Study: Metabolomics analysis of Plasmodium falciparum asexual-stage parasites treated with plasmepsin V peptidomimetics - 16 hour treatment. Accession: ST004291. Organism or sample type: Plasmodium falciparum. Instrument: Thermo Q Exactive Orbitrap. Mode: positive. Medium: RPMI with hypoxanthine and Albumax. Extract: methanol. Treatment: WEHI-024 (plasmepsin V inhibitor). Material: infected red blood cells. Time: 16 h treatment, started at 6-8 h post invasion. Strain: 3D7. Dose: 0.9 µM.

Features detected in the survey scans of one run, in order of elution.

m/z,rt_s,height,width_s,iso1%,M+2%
968.775,658,1.2e5,14,-,-
446.845,659,2.4e5,71,-,-
853.792,659,6.3e4,14,-,-
717.329,659,4.3e4,10,-,-
102.127,659,4.0e4,11,-,-
405.198,659,3.8e4,35,-,-
548.865,660,2.0e5,70,-,-
610.864,660,1.3e5,77,-,-
373.233,660,1.1e5,120,-,-
424.864,660,1.1e5,53,-,-
621.855,660,1.1e5,16,46,-
758.817,660,1.1e5,13,-,-
769.810,660,7.5e4,7,-,-
873.800,660,7.5e4,17,-,-
601.847,660,6.7e4,8,-,-
128.070,660,5.7e4,7,-,-
435.854,660,4.0e4,13,-,-
277.730,660,3.9e4,24,-,-
636.791,660,3.9e4,10,-,-
304.248,660,3.8e4,16,-,-
884.792,661,1.4e5,23,15,-
778.827,661,1.1e5,72,-,-
1052.756,661,7.8e4,12,-,-
357.282,661,7.6e4,11,-,-
727.818,661,7.3e4,11,-,-
658.773,661,7.0e4,16,-,-
462.349,661,6.8e4,9,-,-
222.112,661,6.6e4,18,-,-
999.772,661,5.8e4,16,-,-
289.158,661,5.5e4,11,-,-
1010.764,661,4.7e4,6,-,-
185.042,661,4.6e4,8,-,-
184.064,661,4.4e4,6,-,-
530.828,661,4.3e4,7,-,-
332.257,661,4.1e4,13,-,-
247.092,661,3.5e4,11,-,-
800.810,662,1.7e5,56,-,-
349.766,662,1.0e5,35,-,-
212.122,662,8.2e4,48,-,-
453.277,662,7.3e4,83,-,-
